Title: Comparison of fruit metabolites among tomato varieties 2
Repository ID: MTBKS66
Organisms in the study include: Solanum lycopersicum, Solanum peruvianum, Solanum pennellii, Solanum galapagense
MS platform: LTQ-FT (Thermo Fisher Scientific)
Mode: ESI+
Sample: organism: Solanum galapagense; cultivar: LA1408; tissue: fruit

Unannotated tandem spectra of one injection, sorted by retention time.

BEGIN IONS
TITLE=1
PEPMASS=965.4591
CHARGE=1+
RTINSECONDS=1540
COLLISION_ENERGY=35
578.3705 8
739.9833 52
749.1573 21
770.3113 7
803.1136 50
815.4448 24
904.4541 37
929.2214 54
947.3798 100
END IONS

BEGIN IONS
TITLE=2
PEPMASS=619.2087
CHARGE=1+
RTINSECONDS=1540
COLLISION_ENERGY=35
179.0801 6
233.0943 4
293.2082 4
294.8931 7
308.0323 100
309.1371 13
311.1647 4
324.9207 3
456.7997 6
471.3083 7
472.2622 2
489.2259 4
494.3111 2
600.2841 2
END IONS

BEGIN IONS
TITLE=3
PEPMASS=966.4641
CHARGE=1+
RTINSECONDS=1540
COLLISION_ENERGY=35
464.1993 35
589.1628 28
657.7177 31
659.3572 53
660.0403 47
740.4756 79
795.1048 87
804.7004 100
808.4102 18
822.3375 93
852.4732 36
880.2173 30
897.0772 28
900.2889 16
929.7518 61
930.3849 77
948.2178 37
END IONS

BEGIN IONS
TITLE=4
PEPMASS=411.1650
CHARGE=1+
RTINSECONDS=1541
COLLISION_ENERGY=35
147.0901 11
150.1007 5
152.0375 7
193.2216 4
204.9945 5
219.1661 6
265.0826 17
273.3145 100
274.2034 14
280.0948 26
289.0107 5
304.2202 5
307.1485 9
311.1714 4
316.2140 4
318.9519 4
337.2161 6
338.3502 9
342.9590 58
367.0816 7
375.4055 6
379.2412 12
383.3321 5
389.3269 14
392.2625 34
393.3370 74
396.2878 20
400.1311 17
END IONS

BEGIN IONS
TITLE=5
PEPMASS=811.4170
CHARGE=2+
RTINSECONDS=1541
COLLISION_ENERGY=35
665.8846 7
666.6224 11
680.3763 52
681.4100 3
722.8247 11
723.5587 4
727.9949 7
736.9184 100
737.8483 6
788.5572 18
793.5817 9
802.1835 3
995.4095 3
1065.4611 3
1066.4478 6
1164.4833 7
1165.4878 16
1166.5215 6
1221.6566 3
1222.5309 7
1223.5679 3
END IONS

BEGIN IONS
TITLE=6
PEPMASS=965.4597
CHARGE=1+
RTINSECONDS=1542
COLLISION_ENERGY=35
268.0598 23
402.2992 21
486.4617 12
587.9851 9
657.1672 28
755.2576 11
772.3583 24
803.2180 91
909.2338 21
947.3834 100
END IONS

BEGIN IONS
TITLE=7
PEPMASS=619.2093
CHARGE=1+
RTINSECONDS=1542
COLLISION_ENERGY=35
179.1781 7
233.0947 6
293.1286 6
294.9197 16
308.0768 100
309.1824 25
310.9971 7
312.2285 2
324.9758 12
428.9947 2
456.6545 13
471.0859 3
490.0283 6
503.7828 2
520.2824 2
573.7295 3
582.8118 4
587.1745 6
590.6983 2
601.5566 7
END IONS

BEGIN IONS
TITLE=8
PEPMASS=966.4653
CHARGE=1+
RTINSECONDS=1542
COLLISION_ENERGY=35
436.9769 45
576.6716 19
587.2701 27
592.8310 16
596.1904 18
607.5126 100
608.4363 8
641.2578 36
659.3058 10
731.8343 14
779.6249 7
801.5574 15
811.2166 9
818.2728 27
828.1366 10
853.0085 37
929.0715 6
930.1139 10
948.2632 39
951.6475 60
END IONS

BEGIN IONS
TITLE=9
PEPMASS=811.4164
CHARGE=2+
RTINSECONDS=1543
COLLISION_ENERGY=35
666.2930 11
666.9173 4
671.5834 2
679.8427 8
680.4557 54
681.5052 2
722.8239 12
723.5151 5
728.1065 4
736.7872 100
737.5048 32
788.5038 23
793.6949 11
802.1045 4
995.5273 3
1065.4270 4
1066.4714 7
1067.6152 2
1164.4479 10
1165.5376 21
1166.5138 5
1221.6387 4
1222.5823 7
END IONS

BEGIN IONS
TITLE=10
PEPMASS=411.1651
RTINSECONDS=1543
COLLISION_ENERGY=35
207.1363 7
209.0958 5
230.2065 5
249.2788 15
255.2725 29
265.3145 7
269.1005 5
273.2831 54
274.2376 20
283.2089 5
319.3752 5
320.8776 18
322.2186 8
324.1703 10
336.3423 7
339.4014 5
341.8910 24
342.8946 40
350.8081 26
353.1256 14
359.8889 7
379.1362 6
383.2543 8
392.3598 8
393.1761 100
396.0211 19
397.2340 7
400.3274 58
END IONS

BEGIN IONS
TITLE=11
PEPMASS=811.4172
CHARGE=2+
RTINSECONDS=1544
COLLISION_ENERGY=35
308.2705 4
538.3590 3
666.3400 19
667.5062 3
671.5174 3
680.2113 53
680.9326 19
722.7233 14
723.4258 8
727.8087 3
728.5685 6
736.7431 100
737.4891 40
788.3802 18
788.9888 11
793.3550 6
794.1011 10
802.1544 3
994.9849 3
1065.4861 4
1066.4058 8
1164.4824 8
1165.4878 18
1166.5045 8
1221.5007 3
1222.5291 10
1223.5364 3
1359.7911 2
END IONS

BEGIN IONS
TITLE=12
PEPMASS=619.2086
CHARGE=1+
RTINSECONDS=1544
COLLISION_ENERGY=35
177.1718 21
215.0396 11
259.1632 7
289.0986 13
294.7170 32
299.3027 11
308.1928 100
309.1993 26
325.1406 9
375.1293 12
453.3143 15
463.1260 6
472.2694 10
486.8068 11
490.1260 7
494.9402 7
514.5718 12
538.3143 37
554.1938 14
559.1242 8
560.0324 12
574.2625 7
575.2211 7
587.3113 16
589.5735 21
593.7819 24
601.2099 28
602.3009 7
END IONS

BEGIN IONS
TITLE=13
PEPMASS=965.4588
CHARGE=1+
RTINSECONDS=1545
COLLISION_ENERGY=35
373.9301 50
587.8523 100
592.6837 20
595.3420 9
803.4156 35
818.7657 45
860.7195 19
921.5737 17
947.3117 15
END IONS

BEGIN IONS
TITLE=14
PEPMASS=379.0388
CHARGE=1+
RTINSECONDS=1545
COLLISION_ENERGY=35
310.0446 39
310.9531 100
END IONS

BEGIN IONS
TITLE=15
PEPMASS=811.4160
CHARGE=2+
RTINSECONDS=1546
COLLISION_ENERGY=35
308.1197 2
666.3966 12
680.2355 46
680.9969 14
722.8027 13
723.4459 5
728.0626 5
736.7659 100
737.4672 35
788.5208 19
793.2891 3
794.0162 9
994.4152 2
995.5784 5
1065.3547 5
1066.5020 7
1164.6479 9
1165.5273 14
1166.5042 6
1221.5730 5
1222.5676 8
END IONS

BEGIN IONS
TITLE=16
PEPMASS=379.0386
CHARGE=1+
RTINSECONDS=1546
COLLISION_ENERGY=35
309.9596 31
310.9608 100
END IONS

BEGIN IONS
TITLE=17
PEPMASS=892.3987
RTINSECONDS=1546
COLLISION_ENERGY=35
435.2525 5
505.5223 24
540.3695 4
557.5772 7
591.4329 8
612.2327 16
644.1904 65
680.8259 11
702.4577 13
737.4710 35
761.5374 25
771.3301 10
802.4359 42
803.6370 16
804.4488 6
811.7678 16
816.9916 45
817.8428 43
824.3613 15
843.1012 11
864.2547 7
869.8868 19
874.5983 100
875.4269 3
END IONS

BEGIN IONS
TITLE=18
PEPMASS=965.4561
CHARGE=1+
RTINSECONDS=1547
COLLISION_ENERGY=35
434.1960 5
627.5089 19
642.4186 25
755.4127 9
921.3644 30
925.6758 16
933.2256 12
947.2881 100
END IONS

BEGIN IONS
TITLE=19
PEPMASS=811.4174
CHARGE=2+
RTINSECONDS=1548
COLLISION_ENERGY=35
308.2691 4
665.8762 2
666.5569 14
680.2464 53
681.0054 16
722.8389 10
723.7245 5
727.9228 3
728.6245 3
736.7828 100
737.4807 31
788.5109 26
793.6241 11
802.1097 5
994.5004 3
995.4716 5
1065.4441 4
1066.4441 9
1164.4828 7
1165.4894 21
1166.5861 5
1221.4603 4
1222.5842 8
END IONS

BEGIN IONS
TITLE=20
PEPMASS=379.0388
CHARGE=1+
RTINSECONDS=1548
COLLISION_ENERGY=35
310.0159 31
310.9861 100
END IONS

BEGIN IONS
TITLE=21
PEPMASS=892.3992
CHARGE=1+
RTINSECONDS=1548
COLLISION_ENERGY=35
301.2521 25
404.1250 9
478.3716 37
479.5496 10
522.5044 13
564.6235 11
608.0900 31
609.5117 30
611.0886 22
614.2193 25
644.1370 9
662.6106 29
694.2723 28
696.4636 33
706.5495 9
729.9283 18
747.8624 27
761.2064 42
763.6521 11
781.3257 15
802.7049 26
814.2487 6
818.0107 93
843.6151 70
844.7580 26
847.1308 21
860.2798 100
874.3284 38
END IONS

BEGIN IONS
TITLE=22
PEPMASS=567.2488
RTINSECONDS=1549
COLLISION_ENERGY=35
284.1230 100
309.0333 4
369.2672 2
427.8224 2
482.4724 3
488.8755 2
495.5797 3
528.6090 4
538.1784 2
546.6193 4
549.1550 9
551.8463 3
558.4044 6
END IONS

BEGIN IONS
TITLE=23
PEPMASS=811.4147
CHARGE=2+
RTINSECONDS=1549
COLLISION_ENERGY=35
308.2079 3
665.7621 4
666.4921 9
671.8455 2
680.3809 57
681.4613 2
722.8596 13
723.5807 4
727.7719 5
728.5282 6
736.2973 11
736.9518 100
737.9444 8
788.3022 13
789.0403 6
793.5237 10
794.5150 3
802.1877 5
994.2772 3
995.3229 4
1065.3861 5
1066.4158 6
1164.4922 8
1165.5028 18
1166.5562 5
1221.8528 4
1222.6023 6
1223.6387 2
END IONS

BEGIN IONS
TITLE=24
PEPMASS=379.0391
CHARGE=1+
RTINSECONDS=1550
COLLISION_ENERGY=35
309.9724 31
310.9678 100
END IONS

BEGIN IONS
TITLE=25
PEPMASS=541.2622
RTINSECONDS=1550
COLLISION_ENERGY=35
349.2748 3
396.1716 2
405.1038 8
406.7753 3
439.1502 4
453.7383 7
456.1391 16
475.0287 10
482.0472 12
483.8608 7
491.3475 99
492.2178 4
497.8220 26
498.6954 4
509.6835 100
510.4260 4
511.2602 2
519.1895 4
520.1768 2
525.5294 63
529.0980 4
533.2427 7
END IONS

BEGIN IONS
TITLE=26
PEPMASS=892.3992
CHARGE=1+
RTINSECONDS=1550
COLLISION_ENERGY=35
336.2262 11
475.5408 8
479.4431 14
522.5617 15
523.2897 12
525.1375 9
582.8871 9
585.0725 6
612.1760 16
626.7228 12
644.1497 72
651.4605 21
707.3713 6
712.0461 6
745.1728 18
747.8894 9
760.9984 33
774.2501 7
802.9268 10
809.9493 18
816.0916 8
818.1320 33
842.5909 8
848.1011 10
848.8317 28
859.5637 23
860.2394 100
874.0657 30
END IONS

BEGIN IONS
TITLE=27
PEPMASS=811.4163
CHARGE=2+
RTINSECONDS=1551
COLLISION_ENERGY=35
308.1992 2
456.2677 2
666.3876 13
680.3056 43
681.0400 10
722.4987 3
723.1404 8
728.1403 4
736.9797 100
738.0242 4
788.5207 17
793.6465 8
995.5085 4
1065.3062 3
1066.4668 6
1067.5439 2
1164.5730 5
1165.5112 15
1166.4993 5
1221.7830 3
1222.5535 6
1223.4938 2
END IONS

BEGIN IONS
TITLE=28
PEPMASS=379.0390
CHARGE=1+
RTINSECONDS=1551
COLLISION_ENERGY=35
310.0243 37
310.9709 100
END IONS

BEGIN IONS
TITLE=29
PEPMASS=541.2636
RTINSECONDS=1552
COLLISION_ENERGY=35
293.1841 3
405.0295 9
453.8234 7
456.1927 11
466.8131 4
474.9018 6
482.1171 12
483.7968 3
484.5115 2
486.0557 2
489.1660 4
491.4208 100
492.1364 5
498.0328 37
509.8313 84
510.8823 2
519.9397 6
522.6248 2
523.4254 4
524.9269 8
525.7812 46
529.6675 4
533.7328 4
END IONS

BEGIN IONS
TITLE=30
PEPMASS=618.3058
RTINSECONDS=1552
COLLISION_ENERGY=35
274.1848 3
285.2851 2
299.2615 11
308.1743 3
368.2740 3
371.2964 3
386.2148 4
453.2477 25
471.2989 100
489.2247 3
600.3676 2
END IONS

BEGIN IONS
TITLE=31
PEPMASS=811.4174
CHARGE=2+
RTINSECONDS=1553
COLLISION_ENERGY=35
538.3051 2
666.4247 18
679.9263 11
680.5849 43
723.0454 17
727.8427 3
728.5226 3
736.9575 100
738.0002 4
788.5195 16
793.6507 7
794.5135 4
802.1489 3
994.7624 3
995.5335 4
1065.6636 4
1066.4684 6
1067.3955 3
1164.4578 9
1165.4688 20
1166.4392 4
1221.6682 4
1222.5758 8
1223.6204 3
END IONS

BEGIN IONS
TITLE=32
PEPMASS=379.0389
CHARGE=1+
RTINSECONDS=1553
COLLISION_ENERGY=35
309.9834 30
310.9524 100
END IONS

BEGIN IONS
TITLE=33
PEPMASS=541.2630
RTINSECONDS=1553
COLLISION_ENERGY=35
404.7303 5
406.8080 3
453.7798 3
456.3615 7
457.3477 3
474.6920 9
482.1564 9
484.0334 6
489.4107 3
491.3763 100
498.2791 13
509.4948 42
510.1057 34
519.3255 4
525.5797 51
526.3843 2
528.9525 4
END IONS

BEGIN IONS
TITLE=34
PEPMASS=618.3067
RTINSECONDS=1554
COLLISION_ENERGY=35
274.0984 3
285.1528 2
299.1265 13
308.1346 3
368.3204 3
371.2022 3
386.1877 5
453.3497 29
471.2662 100
489.0824 4
600.1645 3
END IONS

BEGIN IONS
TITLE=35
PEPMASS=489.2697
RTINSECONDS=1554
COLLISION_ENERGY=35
149.1443 13
163.1034 3
222.9967 16
241.1131 100
265.2119 3
319.3173 2
323.2863 3
331.3523 9
351.0333 2
367.7203 3
391.2285 3
399.2542 5
405.8927 2
411.4361 19
417.2044 3
429.4825 11
435.2605 12
453.0749 14
470.5151 9
471.2464 12
472.2473 2
473.5132 10
END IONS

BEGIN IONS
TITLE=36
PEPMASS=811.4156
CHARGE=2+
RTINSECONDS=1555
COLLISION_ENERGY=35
308.2606 2
456.1511 2
666.2672 16
667.0600 3
680.2398 46
680.9765 17
722.6990 12
723.5090 4
728.0125 5
729.0972 2
736.7720 100
737.3981 27
738.0571 4
788.6678 19
793.3167 6
794.0643 5
802.0089 4
994.4818 3
995.4974 3
1065.5779 4
1066.5740 6
1164.6234 11
1165.5806 15
1166.5256 5
1221.6191 2
1222.5002 8
1223.4751 3
END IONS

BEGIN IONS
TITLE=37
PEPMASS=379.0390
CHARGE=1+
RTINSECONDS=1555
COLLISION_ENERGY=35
309.9716 31
310.9538 100
END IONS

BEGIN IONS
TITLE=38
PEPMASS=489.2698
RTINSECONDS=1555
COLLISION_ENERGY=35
163.2101 4
205.1975 92
223.2725 19
229.1580 2
231.1745 3
241.0719 100
249.0435 2
283.1319 3
313.3262 5
319.2515 2
325.3091 3
331.1674 7
349.1664 4
397.7846 2
411.3363 6
417.3109 2
429.3533 4
435.2538 18
452.3753 3
453.2311 17
471.2471 20
473.5034 3
478.5212 2
END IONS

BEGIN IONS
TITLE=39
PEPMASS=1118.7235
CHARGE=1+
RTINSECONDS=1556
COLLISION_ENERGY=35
585.2253 51
749.4023 83
762.6536 70
945.2671 100
1100.3901 38
END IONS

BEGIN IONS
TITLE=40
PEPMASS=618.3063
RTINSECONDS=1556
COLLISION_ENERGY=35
274.1220 3
299.2330 15
308.1908 4
368.3209 2
371.2189 2
386.3075 4
453.3555 30
471.2838 100
489.2704 7
600.0909 2
END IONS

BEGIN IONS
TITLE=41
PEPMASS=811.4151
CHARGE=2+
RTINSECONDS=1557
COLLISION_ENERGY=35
308.2600 3
666.3490 9
667.0385 3
680.2534 43
681.0072 13
714.5880 2
722.8394 12
723.4954 3
727.7206 4
728.5763 5
736.7845 100
737.4602 32
788.5027 20
793.7004 10
794.4698 4
802.0801 3
995.3789 2
1065.3523 4
1066.4849 7
1164.5258 8
1165.4929 20
1166.6079 6
1221.4683 4
1222.4391 7
1223.5615 3
END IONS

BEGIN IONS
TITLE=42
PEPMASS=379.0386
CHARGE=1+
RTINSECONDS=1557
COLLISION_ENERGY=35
309.9804 32
311.0447 100
END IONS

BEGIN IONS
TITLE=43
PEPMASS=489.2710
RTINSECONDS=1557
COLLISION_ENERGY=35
147.1800 2
149.1904 10
187.1814 4
213.0723 4
223.2790 32
230.9338 3
241.0672 100
265.3311 4
277.2437 3
283.3494 3
298.3484 2
307.2019 3
309.0388 4
313.1728 5
319.2146 2
331.2836 15
341.7871 5
391.2540 3
409.3185 7
411.3816 4
417.2342 3
434.9638 10
446.3993 2
453.0576 18
457.3732 3
471.1735 21
478.3472 5
END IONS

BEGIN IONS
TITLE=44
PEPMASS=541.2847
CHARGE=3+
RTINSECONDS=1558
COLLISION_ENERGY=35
491.3293 12
497.7468 3
509.7704 9
525.7118 5
582.9136 2
680.0444 5
736.5328 100
737.4020 4
END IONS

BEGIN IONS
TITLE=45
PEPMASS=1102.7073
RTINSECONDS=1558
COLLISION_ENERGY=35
339.2524 5
391.2629 3
485.3221 10
486.2987 11
504.1617 8
505.2209 2
514.2773 2
536.3530 3
599.0637 2
607.2803 6
608.3655 5
647.2404 20
648.1867 31
665.2782 68
666.3090 100
730.3580 2
746.3057 4
874.4211 2
876.2123 4
892.3634 8
893.2860 8
971.5132 5
989.4337 7
1043.3351 4
1044.3229 20
1074.5417 3
1084.6295 31
END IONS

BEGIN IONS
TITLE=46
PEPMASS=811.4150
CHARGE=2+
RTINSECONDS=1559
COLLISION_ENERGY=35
308.3234 3
665.8225 3
666.5009 13
671.2630 3
679.7685 9
680.4659 49
681.4603 4
722.8394 13
723.6422 4
728.0533 4
728.8935 2
736.8332 100
737.5164 27
788.5163 24
793.3649 4
794.0223 10
802.1299 4
994.4631 2
995.4738 5
1065.5164 5
1066.4734 7
1164.6002 9
1165.5808 17
1166.5839 6
1221.8036 2
1222.5999 6
1223.5603 3
1359.7189 2
END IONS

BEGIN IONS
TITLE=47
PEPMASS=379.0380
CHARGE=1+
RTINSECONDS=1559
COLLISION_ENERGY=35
309.9267 29
310.9536 100
END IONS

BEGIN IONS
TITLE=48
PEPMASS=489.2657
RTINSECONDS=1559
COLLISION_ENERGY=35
205.2291 100
213.1143 3
223.2716 38
231.1392 8
241.0544 99
248.7426 5
265.2216 7
287.2355 6
313.2759 5
320.1497 3
331.3710 10
349.1804 7
368.2938 4
371.0529 3
384.4341 2
390.8795 3
399.0648 5
409.0782 3
411.1305 3
427.0880 4
434.3315 6
435.1029 32
444.8741 2
453.2213 15
471.0506 28
471.7199 6
478.4661 5
479.7123 4
END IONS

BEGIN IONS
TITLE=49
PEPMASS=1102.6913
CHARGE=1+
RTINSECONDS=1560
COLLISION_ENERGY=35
339.2833 10
357.3281 5
485.3057 13
486.3265 29
487.3701 10
504.1353 4
514.1356 4
537.1979 6
607.3008 6
608.2458 9
633.4207 7
647.3942 34
648.2552 30
665.3500 84
666.3367 100
745.4948 4
835.1797 5
875.6567 7
891.4147 5
892.3079 14
893.1378 10
971.4276 6
989.4783 13
1044.4490 29
1048.5092 5
1074.3696 5
1083.9185 4
1084.5890 60
END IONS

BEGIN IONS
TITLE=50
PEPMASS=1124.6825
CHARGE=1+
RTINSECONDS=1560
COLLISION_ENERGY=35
995.1771 3
995.8062 5
1038.7258 2
1065.6056 7
1066.6379 100
1067.6487 3
1096.7422 3
1106.5806 28
END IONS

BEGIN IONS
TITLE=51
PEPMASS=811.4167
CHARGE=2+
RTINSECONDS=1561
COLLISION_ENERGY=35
308.2827 2
665.9455 7
666.6083 12
680.2289 51
681.0071 16
723.0040 16
727.8441 6
728.6374 3
736.7654 100
737.4637 33
788.4960 20
793.2971 3
793.9783 9
802.1014 5
994.5384 3
995.4428 4
1065.4326 5
1066.4872 8
1067.4575 2
1164.5994 9
1165.5688 17
1166.5410 6
1221.6528 4
1222.5394 9
1223.5238 3
END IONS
